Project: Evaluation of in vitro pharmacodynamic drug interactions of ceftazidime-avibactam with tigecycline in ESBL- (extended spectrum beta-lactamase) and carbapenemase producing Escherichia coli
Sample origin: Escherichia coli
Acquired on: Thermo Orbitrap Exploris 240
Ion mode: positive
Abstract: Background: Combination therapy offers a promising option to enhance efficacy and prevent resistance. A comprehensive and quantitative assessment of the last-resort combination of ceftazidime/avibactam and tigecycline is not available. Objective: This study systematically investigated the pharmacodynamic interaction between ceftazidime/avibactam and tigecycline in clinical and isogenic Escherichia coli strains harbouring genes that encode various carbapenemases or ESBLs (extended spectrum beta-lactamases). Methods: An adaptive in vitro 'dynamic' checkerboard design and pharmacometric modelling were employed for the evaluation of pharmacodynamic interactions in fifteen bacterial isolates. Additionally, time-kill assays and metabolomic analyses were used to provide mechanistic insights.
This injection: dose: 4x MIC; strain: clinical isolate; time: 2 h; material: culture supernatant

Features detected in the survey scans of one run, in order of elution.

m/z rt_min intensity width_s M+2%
457.301 4.34 3.7e6 20 -
214.119 4.34 2.2e6 9 -
562.326 4.34 1.0e6 13 -
742.469 4.35 1.7e6 15 -
231.154 4.35 1.2e6 12 -
578.321 4.35 9.8e5 44 -
699.447 4.35 9.6e5 15 -
552.279 4.35 9.2e5 22 -
547.352 4.35 7.1e5 20 -
229.164 4.37 5.2e6 17 -
607.380 4.37 1.3e6 11 -
181.097 4.37 1.2e6 12 -
527.307 4.37 9.7e5 5 -
244.192 4.37 6.2e5 17 -
492.278 4.38 7.0e5 23 -
611.375 4.38 6.9e5 26 -
171.113 4.38 5.8e5 39 -
72.081 4.40 2.8e6 14 -
698.443 4.40 2.6e6 16 -
361.195 4.40 2.1e6 40 -
334.179 4.40 1.5e6 9 -
536.305 4.40 1.0e6 15 -
346.233 4.40 1.0e6 13 -
242.194 4.40 7.7e5 4 -
296.179 4.40 6.8e5 26 -
70.064 4.42 7.4e6 14 -
212.074 4.42 1.3e6 19 -
755.501 4.42 1.1e6 11 -
297.155 4.42 7.1e5 17 -
229.175 4.42 6.8e5 8 -
225.160 4.43 4.8e6 11 -
711.475 4.43 1.9e6 10 -
559.381 4.43 1.6e6 12 -
202.127 4.43 6.3e5 16 -
228.418 4.45 9.7e5 8 -
701.443 4.45 9.3e5 16 -
620.364 4.45 7.9e5 23 -
714.475 4.45 6.8e5 9 -
543.386 4.45 6.2e5 9 -
417.216 4.46 1.7e6 18 -
243.183 4.46 1.7e6 12 -
633.396 4.46 6.6e5 10 -
229.203 4.48 2.2e6 6 -
358.208 4.48 1.6e6 12 -
479.297 4.48 1.5e6 35 -
508.252 4.48 9.3e5 19 -
473.296 4.49 4.0e6 19 -
433.244 4.49 7.9e5 16 -
685.409 4.49 6.0e5 17 -
201.123 4.51 5.2e6 14 -
663.427 4.51 2.2e6 13 -
158.096 4.51 2.1e6 8 -
221.092 4.51 1.2e6 17 -
297.126 4.51 8.5e5 15 -
599.339 4.51 5.8e5 15 -
173.128 4.52 4.6e6 14 -
392.218 4.52 2.4e6 19 -
214.086 4.52 2.4e6 7 -
173.139 4.52 9.1e5 11 -
136.075 4.52 8.9e5 6 -
423.260 4.54 3.5e6 33 -
299.160 4.54 2.5e6 5 -
166.081 4.54 1.0e6 9 -
474.300 4.54 9.3e5 21 -
255.170 4.54 7.4e5 23 -
229.148 4.55 2.7e6 7 -
287.171 4.55 2.2e6 24 -
130.097 4.55 9.7e5 6 -
256.165 4.55 5.7e5 15 -
626.375 4.57 2.5e6 11 -
546.349 4.57 2.3e6 45 -
527.307 4.57 1.6e6 5 -
166.080 4.57 1.4e6 8 -
557.365 4.57 6.1e5 15 -
480.301 4.57 6.0e5 36 -
531.358 4.58 6.2e5 26 -
589.322 4.60 1.5e6 9 -
295.153 4.60 1.2e6 7 -
104.053 4.60 8.1e5 18 -
263.124 4.60 6.7e5 5 -
302.207 4.62 1.7e6 20 -
207.087 4.62 1.2e6 17 -
505.276 4.62 6.5e5 18 -
311.102 4.63 5.8e6 10 -
136.076 4.63 1.7e6 6 -
564.338 4.63 1.7e6 11 -
296.162 4.63 7.1e5 12 -
666.333 4.63 7.0e5 6 -
566.271 4.63 6.0e5 7 -
523.312 4.65 3.5e6 13 -
103.054 4.66 2.5e6 8 -
333.121 4.66 8.1e5 12 -
371.177 4.66 7.4e5 22 -
557.296 4.68 2.2e6 12 -
228.418 4.68 1.2e6 7 -
142.086 4.68 7.3e5 12 -
443.250 4.68 7.2e5 10 -
263.129 4.69 6.7e6 8 -
264.136 4.69 5.0e6 6 -
354.199 4.69 3.1e6 26 -
72.081 4.69 2.4e6 19 -
333.144 4.69 1.4e6 10 -
561.291 4.69 1.3e6 16 -
236.091 4.69 1.2e6 10 -
229.108 4.69 6.7e5 16 -
187.144 4.71 3.4e6 17 -
542.354 4.71 1.2e6 22 -
595.275 4.71 1.1e6 10 -
150.063 4.71 9.6e5 13 -
554.318 4.71 6.9e5 24 -
429.270 4.71 6.1e5 20 -
586.286 4.71 5.9e5 10 -
120.077 4.72 8.1e5 20 -
355.234 4.72 7.0e5 22 -
166.081 4.74 5.8e6 12 -
288.149 4.74 3.0e6 12 -
167.083 4.74 2.1e6 9 -
120.078 4.74 1.7e6 9 -
120.065 4.74 1.2e6 8 -
193.105 4.74 8.2e5 14 -
370.173 4.76 4.8e6 20 -
314.207 4.76 2.7e6 25 -
523.239 4.76 1.1e6 15 -
458.305 4.76 1.1e6 15 -
171.103 4.76 7.0e5 10 -
547.252 4.76 6.4e5 11 -
491.286 4.77 6.2e6 14 -
103.054 4.77 5.0e6 7 -
178.086 4.77 1.3e6 8 -
452.250 4.77 7.9e5 20 -
346.233 4.77 7.6e5 22 -
217.133 4.77 6.7e5 13 -
122.087 4.77 5.9e5 9 -
149.059 4.79 7.2e6 16 -
264.136 4.79 6.5e6 8 -
192.102 4.79 5.9e6 18 -
285.121 4.79 3.6e6 9 -
537.255 4.79 3.1e6 15 -
65.785 4.79 2.3e6 16 -
228.417 4.79 1.8e6 18 -
107.049 4.79 1.2e6 17 -
65.785 4.79 8.9e5 18 -
270.181 4.79 6.7e5 22 -
301.094 4.80 4.4e6 12 -
251.136 4.80 1.9e6 12 -
263.156 4.80 1.6e6 14 -
267.110 4.80 1.2e6 14 -
245.128 4.80 8.0e5 19 -
468.281 4.80 7.5e5 16 -
588.290 4.80 6.5e5 8 -
263.151 4.82 3.9e6 13 -
131.049 4.82 3.6e6 15 -
126.101 4.82 2.9e6 15 -
166.092 4.82 2.8e6 18 -
190.086 4.82 1.6e6 16 -
166.116 4.82 1.3e6 8 -
481.265 4.82 1.3e6 9 -
121.078 4.82 8.6e5 14 -
268.133 4.83 2.5e6 14 -
509.239 4.83 2.0e6 12 -
105.070 4.83 2.0e6 11 -
471.292 4.83 1.1e6 28 -
610.355 4.85 3.3e6 17 -
305.173 4.85 3.3e6 10 -
516.338 4.85 2.9e6 16 -
576.338 4.85 2.6e6 14 -
634.307 4.85 1.0e6 22 -
581.337 4.85 9.3e5 35 -
154.086 4.85 9.2e5 65 -
224.143 4.85 6.9e5 12 -
540.289 4.85 6.3e5 8 -
90.055 4.87 4.8e6 36 -
214.086 4.87 1.5e6 9 -
600.323 4.87 1.4e6 22 -
158.096 4.88 1.4e6 7 -
408.212 4.90 3.2e6 16 -
517.342 4.90 1.0e6 14 -
352.163 4.90 8.2e5 15 -
256.163 4.90 7.6e5 20 -
489.255 4.90 6.4e5 9 -
288.191 4.91 7.1e6 13 -
263.131 4.91 3.2e6 12 -
122.096 4.91 1.8e6 14 -
235.152 4.91 1.2e6 23 -
84.081 4.91 7.0e5 22 -
632.337 4.91 6.6e5 19 -
132.142 4.91 6.2e5 16 -
326.147 4.93 3.2e6 11 -
157.097 4.93 8.0e5 8 -
64.044 4.93 7.0e5 6 -
648.310 4.94 9.3e5 14 -
337.195 4.94 7.0e5 11 -
392.229 4.94 6.1e5 12 -
257.174 4.96 5.1e6 8 -
503.271 4.96 3.7e6 16 -
626.397 4.96 1.8e6 7 -
310.173 4.96 1.3e6 16 -
373.255 4.96 9.5e5 7 -
371.265 4.96 8.2e5 15 -
64.045 4.96 6.7e5 4 -
197.128 4.97 2.0e6 12 -
291.134 4.97 1.9e6 10 -
86.107 4.97 1.3e6 13 -
86.085 4.97 1.3e6 14 -
493.216 4.97 9.4e5 5 -
388.198 4.97 9.0e5 6 -
143.118 4.97 8.3e5 17 -
88.103 4.97 5.9e5 10 -
608.364 4.97 5.9e5 15 -
447.202 4.99 1.0e6 7 -
186.112 4.99 7.3e5 15 -
145.133 4.99 6.3e5 12 -
408.188 4.99 5.8e5 6 -
234.149 5.01 7.4e6 22 -
132.099 5.01 6.7e6 13 -
132.105 5.01 6.3e6 10 -
134.106 5.01 3.8e6 15 -
380.218 5.01 3.7e6 9 -
336.191 5.01 2.4e6 11 -
256.165 5.01 1.3e6 17 -
321.155 5.01 1.1e6 19 -
293.160 5.01 9.8e5 13 -
440.214 5.01 9.6e5 14 -
201.168 5.01 8.9e5 11 -
374.147 5.01 8.8e5 11 -
557.296 5.01 8.1e5 7 -
351.131 5.01 6.7e5 7 -
132.105 5.02 7.2e6 9 -
158.117 5.02 4.1e6 39 -
633.359 5.02 4.0e6 11 -
492.212 5.02 2.4e6 8 -
334.176 5.02 2.4e6 27 -
598.323 5.02 1.5e6 9 -
171.113 5.02 1.5e6 14 -
132.111 5.02 9.9e5 10 -
367.105 5.02 7.8e5 6 -
642.349 5.02 7.1e5 11 -
563.355 5.02 6.8e5 8 -
265.143 5.02 6.1e5 6 -
254.107 5.02 6.0e5 7 -
70.065 5.04 4.3e6 18 -
409.184 5.04 3.0e6 17 -
580.333 5.04 2.6e6 26 -
591.280 5.04 1.5e6 8 -
132.093 5.04 1.2e6 9 -
393.211 5.04 1.0e6 18 -
132.113 5.04 9.6e5 8 -
255.158 5.05 6.2e6 11 -
195.113 5.05 2.7e6 13 -
372.232 5.05 2.5e6 16 -
612.305 5.05 1.1e6 32 -
599.375 5.05 1.0e6 21 -
63.541 5.05 8.3e5 11 -
142.086 5.05 5.9e5 6 -
200.164 5.07 5.1e6 16 -
74.060 5.07 3.4e6 6 -
72.081 5.07 3.0e6 5 -
624.382 5.07 2.6e6 10 -
725.338 5.07 9.8e5 6 -
582.295 5.08 1.1e6 11 -
330.202 5.08 9.6e5 17 -
228.419 5.08 7.9e5 19 -
237.134 5.08 6.1e5 8 -
230.186 5.10 2.9e6 10 -
281.099 5.10 1.3e6 11 -
254.172 5.10 1.2e6 9 -
160.108 5.10 1.1e6 10 -
132.108 5.10 9.4e5 6 -
132.109 5.10 9.1e5 6 -
598.391 5.10 7.4e5 12 -
390.169 5.11 1.9e6 10 -
372.176 5.11 1.6e6 24 -
254.152 5.11 1.6e6 6 -
254.105 5.11 8.1e5 10 -
144.102 5.11 7.5e5 6 -
414.234 5.11 6.1e5 19 -
74.060 5.13 5.5e6 4 -
90.055 5.14 5.1e6 15 -
302.207 5.14 1.9e6 13 -
371.240 5.16 2.4e6 12 -
132.065 5.16 2.0e6 104 -
322.176 5.16 9.4e5 9 -
69.070 5.17 2.1e6 9 -
440.250 5.17 1.5e6 17 -
428.250 5.17 1.3e6 12 -
397.255 5.17 1.3e6 9 -
117.102 5.17 1.1e6 8 -
74.060 5.19 5.5e6 7 -
646.391 5.19 2.0e6 7 -
299.233 5.19 1.3e6 36 -
458.228 5.19 1.2e6 7 -
276.163 5.21 1.3e6 8 -
181.097 5.21 1.2e6 12 -
243.116 5.21 6.4e5 7 -
240.145 5.22 3.7e6 7 -
265.112 5.22 9.7e5 11 -
595.326 5.24 7.5e6 6 6
217.137 5.24 2.4e6 9 -
259.144 5.24 2.2e6 8 109
342.146 5.24 2.0e6 9 -
635.376 5.24 1.7e6 7 -
277.168 5.24 1.2e6 8 -
625.337 5.24 9.7e5 9 -
579.299 5.24 8.5e5 7 -
708.428 5.24 8.0e5 20 -
277.085 5.24 6.4e5 23 -
316.186 5.24 6.4e5 37 -
593.365 5.25 5.0e6 8 6
358.119 5.25 3.8e6 7 10
686.422 5.25 3.3e6 7 10
449.216 5.25 2.4e6 19 -
649.391 5.25 1.0e6 9 -
548.311 5.27 1.5e6 9 -
256.097 5.27 1.1e6 10 -
639.319 5.27 9.7e5 7 -
545.311 5.27 7.0e5 8 -
481.265 5.28 3.9e6 9 -
69.070 5.28 2.7e6 6 -
525.303 5.28 2.3e6 19 -
547.327 5.28 1.9e6 8 -
245.132 5.28 1.9e6 10 -
84.081 5.28 1.5e6 15 -
132.123 5.28 8.5e5 18 -
398.169 5.28 7.7e5 9 -
562.289 5.28 7.2e5 12 -
588.359 5.28 6.6e5 24 -
534.295 5.30 1.4e6 8 -
366.202 5.30 1.1e6 23 -
664.401 5.30 7.8e5 14 -
637.358 5.31 1.2e6 9 -
382.245 5.33 3.6e6 22 -
213.123 5.33 2.9e6 21 -
144.102 5.33 2.0e6 15 -
227.139 5.33 1.4e6 28 -
433.242 5.33 1.0e6 19 -
636.406 5.33 8.3e5 7 -
513.281 5.33 7.0e5 7 -
218.151 5.34 9.7e5 9 -
356.218 5.34 8.9e5 13 -
497.271 5.34 6.7e5 14 -
293.113 5.36 1.1e6 8 -
171.149 5.36 9.9e5 11 -
72.079 5.36 9.7e5 18 -
412.184 5.36 8.3e5 16 -
120.081 5.38 6.2e6 4 -
424.207 5.38 1.7e6 8 -
610.307 5.38 1.1e6 6 -
217.147 5.38 9.9e5 10 -
625.391 5.38 8.4e5 14 -
92.110 5.39 4.1e6 10 -
601.391 5.39 1.5e6 9 -
228.163 5.39 1.0e6 7 -
728.454 5.39 6.1e5 7 -
211.144 5.41 5.6e6 11 -
70.065 5.41 3.8e6 5 -
638.423 5.41 3.4e6 10 -
178.086 5.41 3.2e6 13 -
115.086 5.41 2.2e6 13 -
691.422 5.41 1.4e6 10 -
257.161 5.41 1.3e6 10 -
132.122 5.41 1.3e6 8 -
618.323 5.41 8.6e5 12 -
243.170 5.41 5.9e5 10 -
69.070 5.42 6.2e6 4 5
546.349 5.42 3.5e6 13 7
587.375 5.42 8.0e5 19 -
642.417 5.42 6.6e5 7 -
168.015 5.42 6.2e5 14 -
559.381 5.42 6.1e5 7 -
229.167 5.44 1.6e6 9 -
318.190 5.44 9.2e5 9 -
318.215 5.44 8.0e5 6 -
114.091 5.44 6.1e5 15 -
673.352 5.45 3.7e6 6 17
629.386 5.45 2.4e6 8 -
300.191 5.45 1.5e6 16 -
577.337 5.45 1.3e6 11 -
603.370 5.45 9.7e5 8 -
228.418 5.45 9.3e5 8 -
421.160 5.45 8.8e5 9 -
69.070 5.47 7.5e6 6 -
479.297 5.47 6.8e6 15 -
657.378 5.47 6.6e6 6 8
209.103 5.47 3.6e6 25 -
453.211 5.47 3.0e6 9 -
182.092 5.47 2.2e6 7 -
319.199 5.47 1.3e6 7 -
667.368 5.47 1.2e6 9 -
433.276 5.47 6.5e5 6 -
526.323 5.47 6.1e5 12 -
580.333 5.47 6.0e5 13 -
164.070 5.48 6.0e6 13 -
92.110 5.48 5.0e6 8 -
116.082 5.48 3.4e6 7 -
384.158 5.48 2.0e6 9 -
437.237 5.48 1.9e6 8 -
132.122 5.48 1.4e6 9 -
612.359 5.48 1.2e6 10 -
288.191 5.48 1.2e6 10 -
350.147 5.48 1.1e6 7 -
